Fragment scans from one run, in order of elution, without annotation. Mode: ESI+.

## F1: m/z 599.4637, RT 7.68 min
strong (>30%): 317.197 599.464
medium (5-30%): 318.203
weak (<5%): 282.275 299.188 319.204 499.370 596.385 597.393 597.445

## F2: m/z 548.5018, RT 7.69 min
strong (>30%): 276.256 277.259
medium (5-30%): 96.053 133.077 184.959 247.189 259.226 264.254 272.247 545.418

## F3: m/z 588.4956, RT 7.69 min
strong (>30%): 588.497
medium (5-30%): 89.030 123.056 133.063 178.973 200.956 205.050 335.247 585.443 586.464

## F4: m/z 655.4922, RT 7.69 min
strong (>30%): 317.197 655.494
medium (5-30%): 161.110 205.053 311.129 373.225 588.504 619.406 652.481 653.437

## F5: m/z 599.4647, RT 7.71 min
strong (>30%): 317.198 599.465
medium (5-30%): 200.956 205.050 282.263 319.213 321.227 596.397 596.609 597.434

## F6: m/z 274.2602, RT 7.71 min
strong (>30%): 274.260
medium (5-30%): 88.044 106.059 150.046 205.047 233.116 254.230 256.154 256.251
weak (<5%): 145.075

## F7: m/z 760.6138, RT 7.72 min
strong (>30%): 498.378 760.610
medium (5-30%): 184.054 236.132 499.380 599.502 757.443 757.557 758.447 758.559

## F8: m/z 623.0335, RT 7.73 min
strong (>30%): 477.982 540.004 623.031
medium (5-30%): 393.966 413.974 415.969 455.987 475.990 541.008 558.014

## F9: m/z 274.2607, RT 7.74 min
strong (>30%): 274.260
medium (5-30%): 102.062 167.084 218.094 233.117 254.231 256.249
weak (<5%): 205.078

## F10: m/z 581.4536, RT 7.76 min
strong (>30%): 301.201 302.205 303.216
medium (5-30%): 81.040 200.956 205.050 282.268 304.223
weak (<5%): 221.065 299.293

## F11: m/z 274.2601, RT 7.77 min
strong (>30%): 274.260
medium (5-30%): 88.046 91.025 106.060 205.051 230.125 254.239 256.248
weak (<5%): 192.074 205.080

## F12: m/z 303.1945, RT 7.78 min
strong (>30%): 303.194
medium (5-30%): 138.034 163.064 173.110 232.153 259.202 260.149 285.186 287.199 288.185

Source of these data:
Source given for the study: Several mushrooms species
MS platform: impact HD
Study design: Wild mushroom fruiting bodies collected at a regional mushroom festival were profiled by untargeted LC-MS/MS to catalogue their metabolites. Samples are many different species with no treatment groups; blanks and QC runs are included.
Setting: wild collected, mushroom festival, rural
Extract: methanol
Material: mushroom fruiting body tissue
Study: Mount Pisgah Mushrooms 2019 Samples
